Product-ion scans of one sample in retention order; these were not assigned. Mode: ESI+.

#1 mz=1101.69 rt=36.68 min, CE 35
665.23;1000
647.29;296
1083.51;245
1043.35;213
485.27;159
607.37;116
486.29;95
339.19;64
970.31;48
632.15;47
504.21;46
892.51;46
598.23;40
391.30;35
514.22;35
891.23;34
988.37;31
874.33;31
891.89;30
372.16;28
536.25;25
834.42;25

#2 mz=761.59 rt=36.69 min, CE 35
504.45;1000
578.48;461
725.48;421
479.11;356
695.79;349
497.58;348
690.17;271
496.12;260
715.72;223
742.98;219
299.97;192
477.72;183
714.99;152
346.72;120
523.19;114
361.49;104
527.68;96
576.70;84
702.66;79
456.20;78

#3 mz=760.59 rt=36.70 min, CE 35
496.29;1000
504.31;757
478.31;571
503.52;387
606.10;169
595.40;159
309.39;151
619.58;130
522.48;119
644.17;106
577.48;95
419.30;88
700.10;86
341.30;79
658.03;76
716.09;67
479.27;66
475.83;63
742.35;61
505.63;60
422.20;57
662.75;55

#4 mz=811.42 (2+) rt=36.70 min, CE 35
736.58;1000
680.08;692
666.04;213
722.63;176
1164.46;175
1165.51;156
788.04;154
737.44;153
1221.49;111
681.03;108
1222.57;91
1065.45;80
793.07;73
728.02;65
1066.39;57
788.91;47
667.06;45
1166.46;37
723.37;36
994.40;36
538.28;27
308.28;27

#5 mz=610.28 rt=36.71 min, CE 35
448.19;1000
397.19;978
577.24;252
449.26;229
398.27;226
195.19;179
365.21;141
436.07;132
368.18;109
236.15;108
578.30;79
366.23;56
434.24;33
592.27;31
192.15;31
224.24;29
369.26;28
174.21;27
437.16;25
591.22;25
413.21;24
348.20;22

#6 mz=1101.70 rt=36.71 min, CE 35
665.22;1000
1083.51;267
647.30;234
1043.26;182
485.38;175
607.29;116
486.22;102
339.11;71
504.16;70
892.35;64
891.35;61
988.48;56
970.40;42
632.34;40
391.29;34
514.23;31
598.05;30
372.21;28
745.37;27
357.20;27
619.33;23
1073.44;22

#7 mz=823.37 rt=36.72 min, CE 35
553.40;1000
694.25;236
469.37;234
776.25;219
777.15;213
683.65;210
728.93;202
771.46;167
702.86;165
632.56;145
413.33;131
441.05;121
805.23;121
806.58;117
659.70;113
405.20;104
648.50;102
579.45;97
248.68;96
681.49;93
361.36;80
730.26;80

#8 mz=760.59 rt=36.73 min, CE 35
478.29;1000
504.23;809
496.40;636
670.55;367
432.81;315
479.88;226
577.63;124
742.80;124
713.04;111
417.16;99
622.95;91
354.24;79
506.50;78
619.60;60
282.14;57
455.07;51
545.73;49
684.57;43
522.37;30
248.98;30

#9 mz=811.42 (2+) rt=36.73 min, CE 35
736.64;1000
680.11;688
666.10;229
737.48;214
1164.49;183
1165.51;174
680.98;140
723.03;140
788.55;119
1222.48;106
1221.53;89
793.12;84
787.87;82
1066.39;73
722.33;72
1065.39;72
1166.47;50
727.65;48
994.42;48
995.35;45
667.07;44
794.08;43

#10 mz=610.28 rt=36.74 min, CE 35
448.18;1000
397.22;988
449.27;255
398.21;238
577.22;217
195.14;192
436.14;145
365.21;143
368.13;115
236.19;96
578.30;92
366.19;50
174.13;34
224.19;29
434.16;27
369.34;27
591.24;24
437.20;23
192.22;22
336.20;21

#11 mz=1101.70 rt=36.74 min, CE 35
665.31;1000
647.29;293
1083.53;280
1043.53;214
485.23;212
607.33;113
486.25;101
892.29;67
970.50;67
632.26;61
339.13;56
891.29;52
391.37;47
504.20;43
637.34;36
619.22;36
1042.87;32
873.35;32
988.33;32
859.42;25
514.23;23
579.18;22

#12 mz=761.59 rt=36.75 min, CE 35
496.21;1000
505.17;814
504.34;772
497.30;452
478.41;390
479.51;383
728.42;279
522.21;265
749.01;228
523.97;222
541.19;201
577.51;195
445.56;186
729.26;173
578.24;167
649.15;164
698.51;157
282.09;147
570.28;98
437.41;94
417.21;92
715.02;87

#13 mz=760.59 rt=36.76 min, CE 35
504.10;1000
478.30;745
504.71;296
716.45;261
249.89;192
480.26;190
326.96;149
578.18;141
417.12;139
496.28;101
732.47;96
522.45;86
577.21;44
645.04;38

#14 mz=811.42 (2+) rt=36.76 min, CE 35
680.01;1000
736.96;987
736.26;792
666.04;326
722.65;285
1164.41;258
1165.44;251
788.05;250
680.93;218
1221.52;160
1222.51;135
1065.31;120
1066.41;101
793.05;76
666.93;75
1166.53;71
793.98;66
727.61;65
994.36;65
723.51;56
788.94;53
728.42;51

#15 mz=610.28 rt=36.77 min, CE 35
448.17;1000
397.18;968
398.24;259
577.23;240
449.16;220
195.19;183
365.19;138
436.05;137
368.21;111
236.27;98
578.25;97
366.23;46
174.21;36
434.16;30
224.10;30
336.23;23
437.18;23
592.19;22
404.09;21
591.13;21
413.28;21
348.26;20

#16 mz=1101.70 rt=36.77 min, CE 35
665.19;1000
647.33;256
1083.60;246
1043.28;181
485.27;160
607.25;145
486.35;112
892.29;68
504.10;53
339.18;49
391.25;45
988.49;43
891.21;37
514.27;36
372.27;31
536.19;27
834.40;26
712.39;26
745.18;26
598.25;26
637.32;26
357.09;25

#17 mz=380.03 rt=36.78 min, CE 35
311.96;1000
310.98;235
310.00;73

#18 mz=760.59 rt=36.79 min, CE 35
504.32;1000
478.40;377
496.23;353
577.45;171
597.39;149
524.43;66
504.93;56
522.25;47
419.21;45
731.00;40
572.33;38
575.64;37
647.40;33
497.58;28
741.75;22
618.64;21
506.38;21

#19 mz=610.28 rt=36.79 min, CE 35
397.19;1000
448.20;999
398.27;255
449.29;234
577.21;222
195.21;170
365.20;145
436.06;138
368.12;112
236.14;109
578.33;91
224.17;40
366.28;38
174.17;32
592.36;31
336.13;30
591.32;27
437.22;26
192.24;24
196.09;22
369.29;21

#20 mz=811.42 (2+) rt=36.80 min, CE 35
736.53;1000
680.02;669
666.11;246
1164.45;229
737.40;182
1165.49;159
680.99;127
723.05;123
1221.48;114
788.47;100
787.81;93
1222.47;87
722.32;78
793.11;70
1065.37;69
727.67;63
1066.37;59
666.94;49
994.40;46
1166.47;43
728.46;39
308.13;39

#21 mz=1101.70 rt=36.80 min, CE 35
665.21;1000
647.34;266
1083.48;231
1043.28;184
485.19;143
486.10;101
607.22;84
339.24;67
892.33;57
504.27;42
970.29;39
598.26;38
891.44;36
632.20;35
391.26;31
745.20;27
514.23;25
536.21;21
988.50;21
357.25;20

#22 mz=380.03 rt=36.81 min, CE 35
311.95;1000
311.12;293
310.12;91

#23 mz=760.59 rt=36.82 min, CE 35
504.21;1000
478.29;778
496.24;775
575.47;211
522.42;197
577.57;160
619.65;112
497.28;87
738.38;74
455.35;69
251.19;66
343.20;46
326.09;31
281.11;31
618.06;31
341.59;28
445.16;28

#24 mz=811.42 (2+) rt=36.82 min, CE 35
736.55;1000
680.48;359
679.78;346
666.14;287
722.58;181
1164.46;172
1165.45;172
737.42;166
788.06;147
1221.44;92
1065.35;87
1222.42;83
793.06;79
1066.34;65
793.99;58
727.62;51
994.38;39
723.56;36
1166.45;35
789.02;31
728.45;29
995.50;25

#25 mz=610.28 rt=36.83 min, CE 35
448.18;1000
397.24;978
449.30;249
398.25;238
577.22;188
195.09;168
365.18;146
436.18;118
368.19;110
236.14;91
578.18;77
366.19;52
192.21;32
174.18;32
434.12;30
592.32;30
224.07;27
369.19;27
348.21;26
437.24;23
196.19;22
336.28;21

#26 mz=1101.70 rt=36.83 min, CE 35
665.15;1000
647.34;312
1083.41;243
1043.24;171
485.25;161
607.19;99
891.38;73
486.15;73
339.17;53
892.32;52
504.20;49
514.31;44
391.27;38
988.47;33
598.24;33
1073.31;30
970.33;30
745.20;29
632.22;29
536.24;27
873.65;26
619.24;22

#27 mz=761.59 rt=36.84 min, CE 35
505.44;1000
578.06;545
504.35;452
291.13;413
727.86;346
477.86;328
734.51;303
609.18;289
497.52;237
311.47;183
599.40;177
283.93;149
733.17;124
496.61;115
363.75;105
522.49;104
424.50;97
524.43;84
281.17;75
355.11;75
563.53;68
521.85;55

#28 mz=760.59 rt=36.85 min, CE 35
504.33;1000
478.37;878
496.52;610
632.37;231
342.12;210
480.32;189
281.70;166
422.61;94
575.70;72
731.47;65
524.33;51

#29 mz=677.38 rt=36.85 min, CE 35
659.02;1000
412.52;448
631.19;350
634.97;312
301.30;234

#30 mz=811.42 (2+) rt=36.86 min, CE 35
736.55;1000
680.03;651
1164.40;213
722.65;189
737.35;166
1165.47;161
666.48;131
665.75;122
1221.49;113
680.97;110
1222.52;99
787.86;92
1065.32;90
788.58;87
793.25;65
727.71;58
1066.38;56
994.38;48
1166.41;43
723.45;42
794.03;36
1223.59;31

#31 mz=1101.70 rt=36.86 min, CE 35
665.25;1000
1083.57;294
647.27;288
1043.38;170
485.31;159
607.26;124
892.26;83
339.27;76
486.23;70
504.15;62
891.33;49
632.28;45
598.35;43
970.37;40
988.33;39
514.25;35
536.22;30
1073.45;29
834.24;28
371.89;26
391.28;26
874.19;23

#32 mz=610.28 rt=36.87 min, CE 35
448.20;1000
397.24;969
449.28;276
577.22;267
398.22;267
195.11;186
365.31;129
436.14;119
368.20;111
236.14;102
578.32;79
366.30;66
174.06;35
592.35;34
434.28;31
336.21;31
348.26;25
437.28;24
196.13;23
591.29;23
192.19;21

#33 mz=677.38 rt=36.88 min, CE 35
543.15;1000
545.02;731
465.25;572
559.35;513
664.30;491
501.27;464
356.95;416
456.99;380
489.13;293
497.35;197

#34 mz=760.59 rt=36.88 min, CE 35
504.25;1000
496.31;938
478.39;843
619.31;397
522.16;313
577.41;241
733.39;225
281.01;200
444.99;137
504.89;90
425.89;80
480.60;63
524.34;58

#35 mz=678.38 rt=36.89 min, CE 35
432.46;1000
537.01;481
309.44;448
659.78;335

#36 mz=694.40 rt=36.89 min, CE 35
352.98;1000
553.73;844
233.26;634
663.48;501
497.17;413
449.80;319
465.04;314
274.20;284
676.25;253

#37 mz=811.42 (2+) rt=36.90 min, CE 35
736.51;1000
679.71;375
680.35;323
737.38;218
1164.46;210
1165.40;175
665.77;173
666.46;159
722.98;132
680.95;123
788.57;110
722.30;109
1221.55;102
1065.39;101
787.83;91
1222.49;83
793.07;72
727.70;68
1066.38;60
994.34;48
793.89;47
1166.52;43

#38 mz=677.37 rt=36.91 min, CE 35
631.07;1000
565.22;451

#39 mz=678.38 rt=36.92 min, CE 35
660.40;1000
350.12;457
333.32;236
642.53;134
607.64;128
356.97;104
350.97;104
662.04;103
537.55;100
538.75;96
412.29;95
602.80;87
267.32;72
605.86;56

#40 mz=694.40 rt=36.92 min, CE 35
353.36;1000
261.44;575
647.94;318
667.41;289
632.32;254
408.45;223
344.10;184
676.32;166
645.25;159
552.61;135
259.09;88
268.98;80
515.00;56

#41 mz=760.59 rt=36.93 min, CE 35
504.38;1000
496.67;591
478.34;432
577.38;236
522.35;212
449.36;180
584.35;152
619.45;138
725.38;115
476.17;115
618.61;112
506.66;89
294.84;76
419.48;49
413.51;46
243.02;46
444.55;40
524.50;33
496.05;30
575.49;27

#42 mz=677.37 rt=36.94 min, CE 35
356.18;1000
465.30;998
569.18;674
466.31;669

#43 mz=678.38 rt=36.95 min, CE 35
660.48;1000
565.61;337
546.16;256
505.81;141
498.03;141
316.87;123
432.34;113
351.25;95
627.90;95
350.12;67

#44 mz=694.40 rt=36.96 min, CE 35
353.22;1000
261.18;443
514.71;418
335.34;229
497.23;208
243.39;200
659.22;126
513.84;41
461.28;27
317.32;22

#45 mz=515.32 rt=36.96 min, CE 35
497.01;1000
479.11;934
461.41;750
437.43;365
407.23;290
303.19;258
404.95;226
423.32;176
369.30;161
215.22;156

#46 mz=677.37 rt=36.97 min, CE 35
413.54;1000
365.49;142

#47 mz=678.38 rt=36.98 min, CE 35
350.28;1000
244.31;764
660.83;745
498.32;361
365.56;321
615.63;321
421.26;267
450.33;225

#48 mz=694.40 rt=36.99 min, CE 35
353.28;1000
514.70;453
261.30;292
335.24;215
659.02;188
243.34;171
497.19;157
479.21;74
513.70;50
317.41;30

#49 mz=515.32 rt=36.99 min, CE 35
497.25;1000
353.21;462
419.02;278
370.94;224
405.01;172
377.32;161
394.95;142
335.52;119
419.65;103
443.60;101
344.92;93
460.81;55
497.93;39
261.06;31

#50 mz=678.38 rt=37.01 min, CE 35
660.15;1000
243.42;947
515.86;930
547.28;928
621.32;752
467.33;721
452.93;448
497.41;390
210.29;374
646.04;337

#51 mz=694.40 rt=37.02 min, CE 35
353.11;1000
261.26;301
335.36;232
514.16;214
514.93;209
497.25;195
243.22;123
461.17;55
658.72;53
659.33;47
317.00;25
437.37;24
419.35;23
479.46;22
407.36;21

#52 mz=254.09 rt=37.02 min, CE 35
151.06;1000
238.08;157
152.11;127
129.04;115
225.05;71
197.27;65
179.15;36
239.16;35
103.16;28
169.20;26
185.09;25
167.24;22
130.08;21

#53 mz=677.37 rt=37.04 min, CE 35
407.28;1000

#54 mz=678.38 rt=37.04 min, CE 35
638.18;1000
659.87;903
502.21;666
562.18;646
566.88;544
630.70;420
642.15;418
518.44;273
498.21;255
354.62;232
660.92;232
273.29;232

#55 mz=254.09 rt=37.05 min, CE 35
151.07;1000
238.14;143
129.12;108
152.21;106
225.12;99
197.16;58
239.12;33
179.06;28
226.18;25
185.17;24

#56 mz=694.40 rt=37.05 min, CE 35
353.17;1000
558.19;600
574.66;228
596.58;216
243.31;197
676.92;176

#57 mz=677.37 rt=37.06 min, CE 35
417.84;1000
659.40;604
279.38;592
633.28;531
505.30;504

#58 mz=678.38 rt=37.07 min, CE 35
566.52;1000
560.23;774
234.83;770
400.25;593
578.47;545
607.56;481
347.28;454
498.26;437
322.27;432
642.04;364

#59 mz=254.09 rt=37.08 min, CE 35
151.08;1000
152.17;189
129.05;150
238.07;142
225.25;81
239.18;60
197.23;39
226.24;34
185.03;33
167.14;31
169.15;30
103.11;29

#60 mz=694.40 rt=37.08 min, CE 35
595.32;1000

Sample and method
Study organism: Spinacia oleracea
Acquired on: LTQ-FT (Thermo Fisher Scientific)
Sample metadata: organism: Spinacia oleracea; tissue: leaf; cultivar: Nihon; treatment: UV cut film
Repository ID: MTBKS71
